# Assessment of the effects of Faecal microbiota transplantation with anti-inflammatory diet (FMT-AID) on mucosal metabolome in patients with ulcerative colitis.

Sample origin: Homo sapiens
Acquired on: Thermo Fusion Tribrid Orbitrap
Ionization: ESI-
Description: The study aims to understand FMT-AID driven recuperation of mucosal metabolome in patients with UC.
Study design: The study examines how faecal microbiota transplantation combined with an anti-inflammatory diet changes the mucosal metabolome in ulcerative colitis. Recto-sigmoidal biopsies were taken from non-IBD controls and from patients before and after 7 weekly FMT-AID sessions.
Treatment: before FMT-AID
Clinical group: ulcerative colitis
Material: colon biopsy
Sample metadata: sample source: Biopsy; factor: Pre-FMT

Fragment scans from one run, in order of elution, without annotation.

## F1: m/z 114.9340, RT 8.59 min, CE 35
• 64.772 7
• 67.389 6
• 73.285 6
• 96.187 6
• 96.491 7
• 97.768 6
• 97.931 100
• 110.849 7
• 114.933 71

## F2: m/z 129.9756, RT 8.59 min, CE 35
• 61.988 100
• 88.040 13
• 121.013 6

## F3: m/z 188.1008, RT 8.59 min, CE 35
• 100.035 14
• 118.146 12
• 126.100 29
• 141.867 100
• 144.045 16
• 159.878 20
• 188.099 22

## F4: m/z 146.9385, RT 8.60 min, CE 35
• 61.988 100
• 89.024 5
• 100.925 5
• 100.933 5
• 102.931 17
• 102.937 6
• 102.948 4
• 111.965 3

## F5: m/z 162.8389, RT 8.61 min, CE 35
• 51.010 5
• 62.028 5
• 90.058 5
• 159.945 5
• 162.838 100

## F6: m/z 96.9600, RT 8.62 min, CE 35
• 78.958 73
• 79.957 35
• 84.968 2
• 96.959 100

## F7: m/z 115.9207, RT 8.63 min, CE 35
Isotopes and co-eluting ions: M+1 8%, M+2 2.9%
• 99.925 100
• 115.920 76

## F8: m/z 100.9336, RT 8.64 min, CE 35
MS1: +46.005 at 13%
• 52.543 87
• 56.545 84
• 56.578 76
• 66.673 84
• 76.793 86
• 77.255 77
• 86.519 80
• 100.933 100

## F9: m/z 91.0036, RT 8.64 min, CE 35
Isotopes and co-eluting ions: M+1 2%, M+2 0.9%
• 53.458 82
• 54.150 99
• 56.786 79
• 62.107 87
• 62.677 87
• 79.171 84
• 83.933 100

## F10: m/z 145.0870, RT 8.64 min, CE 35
• 99.081 7
• 99.925 8
• 100.933 100
• 115.920 3
• 116.928 3
• 145.086 7

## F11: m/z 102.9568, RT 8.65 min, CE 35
• 50.088 85
• 53.375 93
• 56.031 81
• 85.711 80
• 97.690 84
• 98.137 90
• 98.633 100

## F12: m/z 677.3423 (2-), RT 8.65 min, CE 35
• 64.773 10
• 73.228 10
• 73.388 9
• 75.596 9
• 90.054 10
• 91.373 10
• 96.959 9
• 103.680 9
• 110.262 9
• 121.574 10
• 141.066 26
• 145.097 17
• 149.083 11
• 164.718 10
• 166.454 10
• 167.779 9
• 173.466 30
• 189.069 100
• 200.496 10
• 203.950 10
• 233.992 9
• 251.379 10
• 265.714 10
• 305.700 11
• 320.256 10
• 363.674 10
• 376.267 10
• 516.702 11
• 542.274 20
• 551.279 11
• 573.294 37
• 668.333 92
• 668.829 15
• 677.336 82
• 742.542 12
• 1166.608 12

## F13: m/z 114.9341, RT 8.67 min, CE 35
• 69.082 9
• 72.991 7
• 97.931 100
• 114.933 88

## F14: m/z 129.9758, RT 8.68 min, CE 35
• 61.988 100
• 88.040 11
• 97.930 8

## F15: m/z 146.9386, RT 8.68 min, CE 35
• 61.988 100
• 100.925 5
• 100.933 6
• 102.931 17
• 102.937 6
• 131.040 3

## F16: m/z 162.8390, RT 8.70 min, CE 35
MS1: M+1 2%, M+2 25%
• 65.919 6
• 118.992 13
• 162.838 100

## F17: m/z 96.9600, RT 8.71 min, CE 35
• 51.478 2
• 78.958 77
• 79.957 36
• 91.139 2
• 92.635 2
• 96.959 100

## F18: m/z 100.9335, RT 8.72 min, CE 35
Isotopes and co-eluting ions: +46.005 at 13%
• 51.157 88
• 54.299 81
• 55.849 91
• 57.768 91
• 61.126 88
• 61.685 91
• 68.771 100
• 79.678 98
• 98.713 85

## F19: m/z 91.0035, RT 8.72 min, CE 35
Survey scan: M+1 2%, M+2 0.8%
• 51.321 84
• 53.563 91
• 57.088 75
• 57.188 87
• 63.807 97
• 65.076 95
• 66.797 88
• 76.311 86
• 78.154 95
• 84.626 100

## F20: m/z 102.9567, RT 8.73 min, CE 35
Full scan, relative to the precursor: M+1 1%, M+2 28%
• 72.293 84
• 72.747 88
• 73.238 87
• 77.179 100
• 77.476 91
• 83.713 93
• 86.252 96
• 88.396 85

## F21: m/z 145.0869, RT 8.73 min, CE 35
• 83.930 2
• 99.081 3
• 99.925 8
• 100.933 100
• 115.920 3
• 116.928 3
• 145.086 2

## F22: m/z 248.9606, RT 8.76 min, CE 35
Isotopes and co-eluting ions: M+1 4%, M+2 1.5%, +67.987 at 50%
• 92.919 31
• 96.969 4
• 112.985 100
• 136.909 33
• 141.058 3
• 178.213 3
• 180.898 5
• 189.236 2
• 193.157 2

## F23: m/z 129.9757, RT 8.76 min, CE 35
• 52.952 5
• 61.988 100
• 88.040 15
• 98.939 6

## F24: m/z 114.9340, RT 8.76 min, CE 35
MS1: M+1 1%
• 56.023 7
• 97.931 100
• 114.933 90

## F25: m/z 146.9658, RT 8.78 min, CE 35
• 61.988 100
• 74.946 4
• 88.861 4
• 89.024 10
• 100.925 7
• 102.931 21
• 114.856 5
• 146.965 5

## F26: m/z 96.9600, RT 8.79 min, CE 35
• 50.898 2
• 78.958 76
• 79.957 33
• 82.093 3
• 96.959 100

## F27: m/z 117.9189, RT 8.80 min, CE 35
• 57.968 3
• 61.010 3
• 74.024 4
• 99.925 20
• 100.925 100
• 101.923 14
• 117.918 13

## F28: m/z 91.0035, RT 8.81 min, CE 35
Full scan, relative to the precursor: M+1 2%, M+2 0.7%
• 50.507 96
• 55.817 87
• 57.415 92
• 58.090 100
• 83.447 91

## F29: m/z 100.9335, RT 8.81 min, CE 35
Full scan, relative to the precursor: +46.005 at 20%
• 51.510 87
• 64.792 87
• 67.600 100
• 68.329 81
• 72.728 78
• 79.369 87
• 92.793 88

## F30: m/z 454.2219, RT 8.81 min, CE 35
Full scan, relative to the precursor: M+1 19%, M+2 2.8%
• 151.016 56
• 181.026 100

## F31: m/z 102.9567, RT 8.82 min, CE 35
• 55.333 100
• 84.162 100

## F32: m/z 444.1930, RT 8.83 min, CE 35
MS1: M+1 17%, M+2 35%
• 62.926 9
• 78.870 8
• 103.039 9
• 110.861 10
• 162.866 9
• 169.171 9
• 181.027 10
• 400.301 10
• 401.950 10
• 444.190 100

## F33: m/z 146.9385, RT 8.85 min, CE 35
• 61.988 100
• 74.093 4
• 89.024 11
• 100.925 7
• 100.933 6
• 102.931 25
• 102.948 9
• 111.937 6
• 141.174 5

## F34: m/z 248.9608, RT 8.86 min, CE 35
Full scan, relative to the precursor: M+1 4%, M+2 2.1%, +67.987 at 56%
• 90.904 4
• 92.919 54
• 105.078 2
• 112.985 100
• 123.908 2
• 124.007 2
• 136.909 40
• 179.839 2
• 180.899 8
• 180.911 2
• 202.073 2
• 225.078 2
• 242.044 3

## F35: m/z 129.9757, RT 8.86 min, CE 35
• 54.912 6
• 61.988 100
• 88.040 28
• 116.868 6

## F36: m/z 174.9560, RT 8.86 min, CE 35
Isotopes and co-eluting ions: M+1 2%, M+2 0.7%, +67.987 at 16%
• 61.950 3
• 70.045 3
• 90.971 10
• 93.034 4
• 99.925 5
• 102.941 4
• 115.053 4
• 116.928 46
• 118.966 85
• 130.874 51
• 132.981 45
• 134.065 3
• 136.063 3
• 142.890 5
• 144.897 3
• 145.957 3
• 146.960 100
• 146.996 7
• 160.976 54
• 174.955 8

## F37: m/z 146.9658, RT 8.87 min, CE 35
• 61.988 100
• 89.024 12
• 92.118 5
• 99.925 5
• 100.925 5
• 100.933 7
• 102.931 23
• 102.937 6
• 102.948 12
• 117.067 4
• 119.024 4

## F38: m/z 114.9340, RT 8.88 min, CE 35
• 51.804 9
• 70.478 9
• 70.665 7
• 81.198 8
• 97.931 100
• 114.933 83

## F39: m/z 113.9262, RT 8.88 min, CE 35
• 55.499 11
• 56.412 12
• 58.504 14
• 69.206 13
• 69.261 14
• 75.465 11
• 77.851 12
• 97.931 100
• 113.925 78

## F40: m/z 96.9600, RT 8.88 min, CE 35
• 53.818 3
• 55.574 2
• 57.421 2
• 59.882 2
• 62.182 2
• 75.257 3
• 75.871 2
• 78.958 70
• 79.957 39
• 88.838 2
• 96.959 100
